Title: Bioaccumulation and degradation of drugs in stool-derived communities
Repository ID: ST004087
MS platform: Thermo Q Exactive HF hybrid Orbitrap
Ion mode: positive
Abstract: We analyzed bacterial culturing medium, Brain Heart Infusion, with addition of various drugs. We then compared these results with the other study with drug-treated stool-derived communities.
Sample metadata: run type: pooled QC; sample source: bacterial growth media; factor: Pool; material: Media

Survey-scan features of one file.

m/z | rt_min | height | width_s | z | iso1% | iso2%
171.0846 | 1.37 | 6.2e5 | 7 | - | - | -
253.1912 | 1.37 | 4.8e5 | 9 | - | - | -
288.1959 | 1.37 | 4.1e5 | 7 | - | - | -
197.0922 | 1.37 | 8.9e5 | 6 | - | - | -
125.1075 | 1.37 | 6.9e5 | 7 | - | - | -
249.0842 | 1.37 | 5.5e5 | 3 | - | - | -
322.0486 | 1.38 | 1.6e6 | 6 | 1 | 16 | -
190.1075 | 1.38 | 1.2e6 | 9 | 1 | 12 | -
171.1492 | 1.38 | 7.8e5 | 63 | - | - | -
507.1177 | 1.38 | 7.0e5 | 4 | 1 | 24 | -
449.2373 | 1.38 | 4.7e5 | 9 | - | - | -
257.1133 | 1.38 | 4.6e5 | 6 | - | - | -
397.2448 | 1.39 | 6.9e5 | 9 | 1 | 33 | -
169.1336 | 1.39 | 6.0e5 | 9 | - | - | -
184.0969 | 1.39 | 5.4e5 | 9 | - | - | -
363.0752 | 1.39 | 4.4e5 | 4 | - | - | -
255.1340 | 1.39 | 3.6e5 | 10 | - | - | -
143.0816 | 1.39 | 3.6e5 | 9 | - | - | -
202.1803 | 1.39 | 3.5e5 | 17 | - | - | -
427.2554 | 1.39 | 4.9e6 | 9 | 1 | 22 | 4
413.2396 | 1.39 | 1.5e6 | 9 | - | - | -
435.2217 | 1.39 | 8.5e5 | 8 | 1 | 23 | -
172.0969 | 1.39 | 5.5e5 | 18 | - | - | -
223.1077 | 1.39 | 3.2e5 | 8 | - | - | -
453.2711 | 1.39 | 3.2e5 | 20 | - | - | -
253.1121 | 1.39 | 3.1e5 | 6 | - | - | -
88.1125 | 1.40 | 3.2e6 | 2 | - | - | -
492.1181 | 1.40 | 9.7e5 | 4 | 1 | 23 | -
273.1598 | 1.41 | 4.1e5 | 11 | - | - | -
142.0976 | 1.41 | 6.3e5 | 7 | - | - | -
430.2667 | 1.41 | 5.1e5 | 9 | 1 | 30 | -
156.1020 | 1.41 | 4.0e5 | 4 | - | - | -
390.2022 | 1.41 | 3.7e5 | 10 | - | - | -
232.1192 | 1.41 | 3.6e5 | 32 | - | - | -
316.1293 | 1.42 | 1.4e6 | 5 | 1 | 18 | -
195.0765 | 1.43 | 3.8e6 | 7 | 1 | 11 | -
246.1125 | 1.43 | 9.5e5 | 8 | 1 | 19 | -
222.0874 | 1.43 | 4.3e5 | 8 | - | - | -
263.1504 | 1.43 | 4.0e5 | 11 | - | - | -
234.0850 | 1.43 | 3.4e6 | 7 | 1 | 11 | -
299.0325 | 1.43 | 4.1e5 | 8 | - | - | -
445.1808 | 1.43 | 3.4e5 | 5 | - | - | -
125.0711 | 1.44 | 3.7e6 | 26 | - | - | -
163.1482 | 1.44 | 2.9e6 | 6 | 1 | 15 | -
128.0820 | 1.44 | 2.4e6 | 6 | 1 | 7 | -
193.1337 | 1.44 | 8.3e5 | 8 | - | - | -
150.0914 | 1.44 | 5.5e5 | 17 | - | - | -
215.1024 | 1.45 | 1.3e6 | 16 | - | - | -
225.1598 | 1.45 | 1.0e6 | 10 | - | - | -
202.1227 | 1.45 | 6.9e5 | 86 | - | - | -
107.0858 | 1.45 | 3.6e5 | 7 | - | - | -
253.1448 | 1.45 | 3.2e5 | 6 | - | - | -
128.0456 | 1.45 | 3.1e5 | 5 | - | - | -
60.0450 | 1.45 | 2.9e6 | 7 | - | - | -
114.0916 | 1.45 | 1.4e6 | 64 | - | - | -
200.0918 | 1.45 | 1.0e6 | 14 | - | - | -
213.1003 | 1.45 | 6.0e5 | 7 | - | - | -
212.1152 | 1.45 | 3.7e5 | 7 | - | - | -
127.0616 | 1.46 | 7.5e5 | 6 | - | - | -
218.1024 | 1.47 | 3.2e6 | 5 | 1 | 11 | -
312.0279 | 1.47 | 1.1e6 | 7 | - | - | -
248.1029 | 1.47 | 9.9e5 | 8 | - | - | -
212.0935 | 1.47 | 4.3e5 | 7 | - | - | -
353.0546 | 1.47 | 3.4e5 | 8 | - | - | -
206.0459 | 1.48 | 1.2e6 | 8 | - | - | -
110.0352 | 1.48 | 7.7e5 | 7 | - | - | -
395.1598 | 1.48 | 5.0e5 | 4 | - | - | -
186.0761 | 1.48 | 4.8e5 | 12 | - | - | -
214.1078 | 1.48 | 4.5e5 | 9 | - | - | -
312.1344 | 1.48 | 1.8e6 | 9 | 1 | 13 | -
572.3081 | 1.48 | 5.0e5 | 12 | 1 | 45 | -
222.0198 | 1.48 | 4.3e5 | 8 | - | - | -
307.1501 | 1.49 | 3.6e5 | 11 | - | - | -
178.0976 | 1.50 | 1.1e6 | 9 | 1 | 14 | -
104.1073 | 1.50 | 2.1e6 | 4 | - | - | -
127.0391 | 1.51 | 9.0e5 | 8 | - | - | -
201.9911 | 1.52 | 3.6e5 | 14 | - | - | -
154.0863 | 1.52 | 2.4e6 | 8 | 1 | 11 | -
181.0608 | 1.52 | 1.2e6 | 6 | - | - | -
229.1224 | 1.52 | 1.1e6 | 5 | - | - | -
142.1227 | 1.52 | 1.0e6 | 7 | - | - | -
218.0846 | 1.52 | 7.5e5 | 7 | - | - | -
207.1241 | 1.52 | 6.1e5 | 42 | - | - | -
198.0874 | 1.52 | 5.7e5 | 6 | - | - | -
287.1635 | 1.52 | 4.5e5 | 5 | - | - | -
154.0500 | 1.52 | 4.0e5 | 5 | - | - | -
118.1229 | 1.53 | 1.5e6 | 6 | - | - | -
104.1073 | 1.54 | 2.9e6 | 4 | 1 | 6 | -
230.0482 | 1.54 | 1.4e6 | 5 | - | - | -
181.0972 | 1.54 | 1.2e6 | 8 | 1 | 13 | -
426.1907 | 1.54 | 5.1e5 | 4 | - | - | -
134.0965 | 1.54 | 3.9e5 | 7 | - | - | -
130.0864 | 1.55 | 3.1e6 | 9 | 1 | 7 | -
267.1453 | 1.55 | 2.5e6 | 7 | 1 | 12 | -
332.2003 | 1.55 | 9.2e5 | 4 | 1 | 19 | -
158.1540 | 1.55 | 5.8e5 | 37 | - | - | -
273.1237 | 1.55 | 4.2e5 | 5 | - | - | -
195.1229 | 1.55 | 4.0e5 | 19 | - | - | -
558.2924 | 1.55 | 3.3e5 | 7 | - | - | -
191.0485 | 1.56 | 2.7e6 | 6 | 1 | 6 | 6
290.1536 | 1.56 | 2.3e6 | 7 | 1 | 14 | -
154.0975 | 1.56 | 1.6e6 | 5 | - | - | -
98.0968 | 1.56 | 1.1e6 | 7 | - | - | -
145.0761 | 1.56 | 1.1e6 | 5 | - | - | -
209.0922 | 1.56 | 1.0e6 | 6 | - | - | -
130.1228 | 1.56 | 8.9e5 | 7 | - | - | -
312.1918 | 1.56 | 7.5e5 | 10 | - | - | -
224.9957 | 1.56 | 5.1e5 | 9 | - | - | -
71.0861 | 1.56 | 4.4e5 | 6 | - | - | -
271.1767 | 1.56 | 3.6e5 | 7 | - | - | -
61.2732 | 1.56 | 3.1e5 | 7 | - | - | -
94.0655 | 1.56 | 2.2e6 | 2 | - | - | -
61.0402 | 1.56 | 1.8e6 | 12 | - | - | -
267.0775 | 1.56 | 6.8e5 | 9 | - | - | -
144.1020 | 1.57 | 7.1e5 | 10 | - | - | -
366.1849 | 1.57 | 4.1e5 | 4 | - | - | -
121.0763 | 1.58 | 1.6e6 | 5 | 1 | 8 | -
101.1076 | 1.58 | 8.8e5 | 6 | - | - | -
225.1234 | 1.58 | 8.5e5 | 9 | - | - | -
261.1445 | 1.58 | 6.2e5 | 5 | - | - | -
215.9955 | 1.58 | 4.1e5 | 5 | - | - | -
316.1497 | 1.58 | 3.8e5 | 9 | - | - | -
323.1239 | 1.58 | 3.2e5 | 5 | - | - | -
237.1598 | 1.58 | 1.3e6 | 7 | - | - | -
94.0655 | 1.59 | 3.5e6 | 3 | 1 | 8 | -
319.1185 | 1.59 | 2.0e6 | 3 | 1 | 12 | -
373.2448 | 1.59 | 6.5e5 | 5 | - | - | -
417.0956 | 1.60 | 7.7e5 | 5 | - | - | -
380.1501 | 1.60 | 7.5e5 | 4 | - | - | -
204.0867 | 1.60 | 4.7e5 | 7 | - | - | -
361.1734 | 1.60 | 3.2e5 | 2 | - | - | -
148.0969 | 1.61 | 3.2e6 | 9 | - | - | -
211.1078 | 1.61 | 1.6e6 | 3 | - | - | -
257.1284 | 1.61 | 8.7e5 | 6 | - | - | -
239.1755 | 1.61 | 6.9e5 | 12 | - | - | -
185.0921 | 1.61 | 5.3e5 | 7 | - | - | -
248.1128 | 1.61 | 5.3e5 | 7 | - | - | -
439.2553 | 1.61 | 4.7e5 | 7 | - | - | -
192.1496 | 1.61 | 3.7e5 | 4 | - | - | -
250.1287 | 1.61 | 3.5e5 | 8 | - | - | -
138.1026 | 1.61 | 3.2e5 | 5 | - | - | -
141.1023 | 1.61 | 3.0e6 | 6 | 1 | 13 | -
136.0329 | 1.61 | 1.5e6 | 1 | - | - | -
539.1804 | 1.61 | 7.0e5 | 5 | 1 | 31 | -
259.1441 | 1.61 | 6.6e5 | 12 | - | - | -
228.1343 | 1.61 | 5.7e5 | 5 | - | - | -
360.2130 | 1.61 | 5.2e5 | 8 | - | - | -
265.1176 | 1.61 | 4.3e5 | 8 | - | - | -
457.2657 | 1.61 | 3.8e5 | 11 | - | - | -
236.1646 | 1.61 | 3.5e5 | 4 | - | - | -
125.0711 | 1.62 | 4.0e6 | 7 | 1 | 7 | -
100.1124 | 1.62 | 2.7e6 | 2 | - | - | -
195.1493 | 1.62 | 1.6e6 | 6 | 1 | 12 | -
338.0798 | 1.62 | 1.4e6 | 6 | - | - | -
463.2414 | 1.62 | 1.3e6 | 4 | 1 | 30 | -
570.3137 | 1.62 | 1.2e6 | 4 | 1 | 24 | -
197.1285 | 1.62 | 1.1e6 | 6 | - | - | -
384.0854 | 1.62 | 8.0e5 | 5 | - | - | -
232.1446 | 1.62 | 7.9e5 | 7 | - | - | -
623.3403 | 1.62 | 6.6e5 | 7 | 1 | 45 | -
345.2134 | 1.62 | 5.3e5 | 5 | - | - | -
230.1401 | 1.62 | 5.0e5 | 30 | - | - | -
60.7828 | 1.62 | 4.8e5 | 6 | - | - | -
379.1066 | 1.62 | 4.0e5 | 7 | - | - | -
140.0819 | 1.63 | 1.8e6 | 4 | - | - | -
343.0588 | 1.63 | 9.6e5 | 5 | - | - | -
209.1285 | 1.63 | 8.6e5 | 7 | - | - | -
507.2431 | 1.63 | 7.9e5 | 4 | - | - | -
374.1746 | 1.63 | 7.2e5 | 5 | - | - | -
271.1661 | 1.63 | 7.0e5 | 11 | - | - | -
136.5074 | 1.63 | 5.5e5 | 4 | - | - | -
135.6184 | 1.63 | 4.8e5 | 4 | - | - | -
275.1603 | 1.63 | 4.7e5 | 11 | - | - | -
287.0697 | 1.63 | 3.6e5 | 5 | - | - | -
60.7838 | 1.63 | 3.4e5 | 7 | - | - | -
60.0450 | 1.63 | 3.3e6 | 7 | - | - | -
284.1606 | 1.63 | 7.5e5 | 6 | - | - | -
155.1179 | 1.63 | 6.6e5 | 6 | - | - | -
288.1917 | 1.63 | 6.0e5 | 6 | - | - | -
376.1867 | 1.63 | 5.6e5 | 6 | - | - | -
117.0660 | 1.63 | 4.1e5 | 5 | - | - | -
781.3060 | 1.63 | 3.2e5 | 3 | - | - | -
165.1023 | 1.64 | 1.2e6 | 5 | - | - | -
277.0132 | 1.64 | 1.1e6 | 4 | - | - | -
235.9866 | 1.64 | 7.5e5 | 4 | - | - | -
364.2229 | 1.64 | 4.9e5 | 3 | - | - | -
84.3020 | 1.64 | 3.5e5 | 4 | - | - | -
331.2242 | 1.64 | 3.3e5 | 5 | - | - | -
450.1990 | 1.64 | 3.2e5 | 2 | - | - | -
125.0711 | 1.65 | 4.0e6 | 6 | - | - | -
195.1129 | 1.65 | 1.8e6 | 4 | - | - | -
212.1282 | 1.65 | 1.1e6 | 7 | - | - | -
428.2143 | 1.65 | 8.9e5 | 3 | 1 | 23 | -
119.0354 | 1.65 | 8.1e5 | 7 | - | - | -
171.1128 | 1.65 | 7.4e5 | 6 | - | - | -
245.1392 | 1.65 | 4.7e5 | 5 | - | - | -
536.3080 | 1.65 | 4.3e5 | 5 | - | - | -
139.9634 | 1.65 | 3.9e5 | 12 | - | - | -
538.3233 | 1.65 | 3.6e5 | 4 | - | - | -
315.1707 | 1.65 | 3.4e5 | 3 | - | - | -
98.0716 | 1.65 | 3.4e5 | 12 | - | - | -
222.1125 | 1.65 | 3.3e6 | 6 | 1 | 13 | -
354.1344 | 1.65 | 2.7e6 | 3 | 1 | 14 | -
229.1183 | 1.65 | 1.9e6 | 8 | - | - | -
227.1502 | 1.65 | 1.6e6 | 5 | - | - | -
340.1692 | 1.65 | 7.7e5 | 2 | - | - | -
164.1363 | 1.65 | 6.2e5 | 45 | - | - | -
116.1072 | 1.65 | 6.2e5 | 10 | - | - | -
285.1441 | 1.65 | 6.1e5 | 4 | - | - | -
158.0925 | 1.65 | 5.2e5 | 4 | - | - | -
253.1549 | 1.65 | 4.4e5 | 4 | - | - | -
146.0965 | 1.65 | 3.2e5 | 5 | - | - | -
302.1710 | 1.65 | 3.2e5 | 10 | - | - | -
155.0816 | 1.66 | 2.3e6 | 5 | 1 | 9 | -
113.1076 | 1.66 | 8.7e5 | 7 | - | - | -
179.1179 | 1.66 | 7.9e5 | 8 | - | - | -
154.1057 | 1.66 | 6.3e5 | 7 | - | - | -
115.0868 | 1.66 | 6.0e5 | 4 | - | - | -
103.0546 | 1.66 | 5.8e5 | 4 | - | - | -
148.0870 | 1.66 | 5.7e5 | 6 | - | - | -
482.1335 | 1.66 | 3.5e5 | 2 | - | - | -
84.0812 | 1.67 | 3.4e6 | 6 | - | - | -
97.0764 | 1.67 | 2.6e6 | 6 | 1 | 7 | -
169.0608 | 1.67 | 1.7e6 | 4 | - | - | -
136.0335 | 1.67 | 1.2e6 | 2 | - | - | -
264.1377 | 1.67 | 9.7e5 | 4 | - | - | -
258.1350 | 1.67 | 8.8e5 | 2 | - | - | -
281.0333 | 1.67 | 6.3e5 | 3 | - | - | -
541.1226 | 1.67 | 4.0e5 | 2 | - | - | -
186.0874 | 1.67 | 4.3e6 | 4 | 1 | 8 | -
379.1724 | 1.67 | 1.5e6 | 2 | - | - | -
241.0619 | 1.67 | 1.2e6 | 3 | - | - | -
128.0820 | 1.67 | 8.8e5 | 4 | - | - | -
217.1184 | 1.67 | 8.2e5 | 6 | - | - | -
99.0556 | 1.67 | 5.7e5 | 3 | - | - | -
484.0766 | 1.67 | 4.3e5 | 2 | - | - | -
189.1135 | 1.67 | 4.3e5 | 7 | - | - | -
286.0122 | 1.67 | 4.0e5 | 3 | - | - | -
119.0164 | 1.67 | 3.4e5 | 2 | - | - | -
208.0695 | 1.67 | 3.4e5 | 2 | - | - | -
159.0278 | 1.68 | 4.5e6 | 3 | - | - | -
113.0348 | 1.68 | 2.0e6 | 3 | - | - | -
345.0018 | 1.68 | 1.3e6 | 3 | - | - | -
245.0770 | 1.68 | 8.3e5 | 4 | - | - | -
340.0227 | 1.68 | 6.5e5 | 4 | - | - | -
175.0017 | 1.68 | 6.3e5 | 4 | - | - | -
377.1004 | 1.68 | 4.7e5 | 2 | - | - | -
355.1185 | 1.68 | 4.6e5 | 2 | - | - | -
216.1020 | 1.68 | 4.2e5 | 5 | - | - | -
415.1976 | 1.68 | 4.0e5 | 6 | - | - | -
322.1260 | 1.68 | 3.6e5 | 2 | - | - | -
96.0448 | 1.68 | 3.2e5 | 25 | - | - | -
273.0844 | 1.69 | 4.9e6 | 2 | 1 | 10 | -
192.1595 | 1.69 | 1.8e6 | 7 | 1 | 13 | -
295.0665 | 1.69 | 1.3e6 | 3 | - | - | -
543.0655 | 1.69 | 3.2e5 | 2 | - | - | -
236.9706 | 1.69 | 1.3e6 | 3 | - | - | -
213.1234 | 1.69 | 1.0e6 | 11 | - | - | -
277.9972 | 1.69 | 7.4e5 | 3 | - | - | -
225.1597 | 1.69 | 7.3e5 | 5 | - | - | -
210.1350 | 1.69 | 5.5e5 | 2 | - | - | -
257.1497 | 1.69 | 4.7e5 | 4 | - | - | -
134.0714 | 1.69 | 3.8e5 | 4 | - | - | -
435.0351 | 1.69 | 3.7e5 | 2 | - | - | -
233.0922 | 1.69 | 3.5e5 | 2 | - | - | -
111.0556 | 1.70 | 2.9e6 | 17 | - | - | -
146.0713 | 1.70 | 2.7e6 | 4 | 1 | 8 | -
102.1029 | 1.70 | 2.4e6 | 4 | - | - | -
120.0558 | 1.70 | 2.4e6 | 4 | - | - | -
138.0429 | 1.70 | 2.3e6 | 4 | - | - | -
182.1037 | 1.70 | 2.1e6 | 3 | - | - | -
118.1229 | 1.70 | 2.0e6 | 4 | - | - | -
254.1234 | 1.70 | 1.8e6 | 3 | - | - | -
284.1395 | 1.70 | 1.8e6 | 5 | - | - | -
282.1547 | 1.70 | 9.8e5 | 3 | - | - | -
107.0706 | 1.70 | 8.6e5 | 93 | - | - | -
259.0791 | 1.70 | 7.3e5 | 3 | - | - | -
267.1704 | 1.70 | 6.7e5 | 7 | - | - | -
170.0925 | 1.70 | 6.5e5 | 4 | - | - | -
486.1767 | 1.70 | 6.4e5 | 2 | - | - | -
188.1646 | 1.70 | 5.1e5 | 8 | - | - | -
446.1703 | 1.70 | 5.1e5 | 2 | - | - | -
221.1284 | 1.70 | 5.0e5 | 3 | - | - | -
152.0707 | 1.70 | 4.8e5 | 3 | - | - | -
297.1457 | 1.70 | 4.4e5 | 2 | - | - | -
188.0918 | 1.70 | 3.7e5 | 5 | - | - | -
133.0609 | 1.70 | 3.4e5 | 3 | - | - | -
168.0655 | 1.70 | 3.3e5 | 5 | - | - | -
612.3507 | 1.70 | 3.2e5 | 4 | - | - | -
278.1136 | 1.71 | 2.7e6 | 4 | 1 | 14 | -
116.1436 | 1.71 | 2.2e6 | 22 | - | - | -
211.1441 | 1.71 | 8.9e5 | 6 | - | - | -
302.1137 | 1.71 | 8.4e5 | 4 | - | - | -
136.0589 | 1.71 | 7.5e5 | 2 | - | - | -
269.3377 | 1.71 | 6.5e5 | 3 | - | - | -
237.0969 | 1.71 | 5.5e5 | 4 | - | - | -
274.2742 | 1.71 | 5.4e5 | 10 | - | - | -
566.0928 | 1.71 | 5.3e5 | 2 | - | - | -
161.1075 | 1.71 | 5.1e5 | 4 | - | - | -
163.0602 | 1.71 | 5.1e5 | 3 | - | - | -
145.0608 | 1.71 | 4.7e5 | 2 | - | - | -
346.1873 | 1.71 | 4.4e5 | 3 | - | - | -
185.1286 | 1.71 | 4.3e5 | 5 | - | - | -
92.0373 | 1.71 | 4.3e5 | 25 | - | - | -
213.1347 | 1.71 | 4.2e5 | 6 | - | - | -
195.0989 | 1.71 | 3.4e5 | 2 | - | - | -
192.1020 | 1.71 | 3.3e5 | 6 | - | - | -
458.0622 | 1.71 | 1.1e6 | 3 | - | - | -
165.0791 | 1.71 | 3.3e5 | 3 | - | - | -
101.0343 | 1.71 | 3.2e5 | 2 | - | - | -
269.1014 | 1.72 | 4.8e6 | 4 | - | - | -
67.0264 | 1.72 | 3.5e6 | 4 | - | - | -
467.2000 | 1.72 | 9.4e5 | 3 | - | - | -
157.0778 | 1.72 | 7.0e5 | 5 | - | - | -
163.0866 | 1.72 | 4.7e5 | 3 | - | - | -
230.1289 | 1.72 | 4.2e5 | 3 | - | - | -
423.1907 | 1.72 | 4.0e5 | 2 | - | - | -
80.0499 | 1.72 | 3.8e5 | 3 | - | - | -
222.0849 | 1.72 | 3.4e5 | 4 | - | - | -
324.2282 | 1.72 | 3.2e5 | 2 | - | - | -
128.1071 | 1.73 | 2.5e6 | 4 | - | - | -
144.0809 | 1.73 | 1.4e6 | 4 | - | - | -
319.1613 | 1.73 | 8.8e5 | 1 | - | - | -
350.1560 | 1.73 | 6.5e5 | 5 | - | - | -
124.0758 | 1.73 | 5.4e5 | 5 | - | - | -
266.8709 | 1.73 | 3.3e5 | 2 | - | - | -
381.1632 | 1.73 | 4.9e6 | 4 | - | - | -
223.1441 | 1.73 | 4.5e6 | 3 | 1 | 17 | -
160.1081 | 1.73 | 1.6e6 | 3 | - | - | -
136.0757 | 1.73 | 8.7e5 | 4 | - | - | -
296.0329 | 1.73 | 8.6e5 | 5 | - | - | -
213.0870 | 1.73 | 7.3e5 | 3 | - | - | -
144.1132 | 1.73 | 6.1e5 | 5 | - | - | -
130.1592 | 1.73 | 5.7e5 | 8 | - | - | -
67.2761 | 1.73 | 5.3e5 | 5 | - | - | -
322.0237 | 1.73 | 4.9e5 | 4 | - | - | -
522.1033 | 1.74 | 2.3e6 | 3 | 1 | 16 | -
363.0500 | 1.74 | 2.2e6 | 5 | - | - | -
216.0855 | 1.74 | 2.1e6 | 31 | - | - | -
589.1201 | 1.74 | 1.3e6 | 4 | - | - | -
201.0871 | 1.74 | 9.8e5 | 3 | - | - | -
72.0430 | 1.74 | 4.5e5 | 3 | - | - | -
67.2771 | 1.74 | 4.0e5 | 3 | - | - | -
83.0608 | 1.74 | 3.9e6 | 5 | - | - | -
368.0289 | 1.74 | 2.8e6 | 6 | 1 | 14 | -
113.7260 | 1.74 | 1.6e6 | 3 | - | - | -
245.1284 | 1.74 | 1.0e6 | 4 | - | - | -
229.0974 | 1.74 | 1.0e6 | 5 | - | - | -
635.1617 | 1.74 | 7.4e5 | 2 | - | - | -
156.1384 | 1.74 | 5.5e5 | 7 | - | - | -
184.0799 | 1.74 | 4.9e5 | 4 | - | - | -
125.1075 | 1.74 | 4.8e5 | 5 | - | - | -
230.1443 | 1.75 | 3.9e6 | 3 | - | - | -
90.0554 | 1.75 | 2.2e6 | 17 | - | - | -
195.1607 | 1.75 | 8.3e5 | 4 | - | - | -
382.1664 | 1.75 | 7.7e5 | 3 | - | - | -
113.7240 | 1.75 | 5.5e5 | 4 | - | - | -
186.1239 | 1.75 | 5.4e5 | 4 | - | - | -
302.5204 | 1.75 | 4.4e5 | 3 | - | - | -
98.5124 | 1.76 | 2.7e6 | 18 | - | - | -
158.0271 | 1.76 | 1.3e6 | 33 | - | - | -
268.1805 | 1.76 | 6.3e5 | 3 | - | - | -
89.0601 | 1.76 | 5.8e5 | 53 | - | - | -
435.0824 | 1.76 | 2.0e6 | 3 | - | - | -
136.0483 | 1.76 | 1.3e6 | 2 | - | - | -
440.1088 | 1.76 | 1.2e6 | 2 | - | - | -
70.0656 | 1.76 | 4.1e5 | 21 | - | - | -
590.1224 | 1.76 | 3.9e5 | 4 | - | - | -
327.0500 | 1.77 | 1.3e6 | 2 | - | - | -
255.0175 | 1.77 | 1.1e6 | 3 | - | - | -
180.1020 | 1.77 | 5.9e5 | 3 | - | - | -
130.0501 | 1.77 | 5.6e5 | 8 | - | - | -
210.0585 | 1.77 | 4.3e5 | 11 | - | - | -
334.1168 | 1.78 | 1.7e6 | 5 | - | - | -
114.0915 | 1.78 | 1.3e6 | 10 | - | - | -
141.0006 | 1.78 | 1.0e6 | 27 | - | - | -
261.1447 | 1.78 | 8.7e5 | 5 | - | - | -
127.0868 | 1.78 | 7.4e5 | 3 | - | - | -
110.5220 | 1.78 | 5.8e5 | 5 | - | - | -
188.1282 | 1.78 | 3.2e6 | 6 | - | - | -
292.1293 | 1.78 | 9.3e5 | 3 | - | - | -
224.0118 | 1.78 | 6.2e5 | 7 | - | - | -
150.0583 | 1.78 | 4.2e5 | 6 | - | - | -
60.0450 | 1.79 | 4.1e6 | 5 | - | - | -
89.0424 | 1.79 | 3.9e6 | 3 | - | - | -
106.0689 | 1.79 | 3.0e6 | 3 | - | - | -
195.1128 | 1.79 | 6.2e5 | 8 | - | - | -
246.1700 | 1.79 | 4.5e5 | 2 | - | - | -
102.0917 | 1.80 | 4.3e6 | 4 | - | - | -
312.1916 | 1.80 | 1.7e6 | 3 | - | - | -
170.1290 | 1.80 | 7.8e5 | 2 | - | - | -
85.0846 | 1.80 | 7.5e5 | 5 | - | - | -
287.8890 | 1.80 | 5.3e5 | 2 | - | - | -
333.1249 | 1.80 | 2.3e6 | 5 | - | - | -
104.4074 | 1.80 | 1.2e6 | 3 | - | - | -
183.9888 | 1.80 | 1.2e6 | 6 | - | - | -
247.1191 | 1.80 | 8.1e5 | 4 | - | - | -
304.1658 | 1.80 | 5.1e5 | 2 | - | - | -
370.1973 | 1.80 | 3.6e5 | 4 | - | - | -
207.2068 | 1.81 | 2.4e6 | 2 | - | - | -
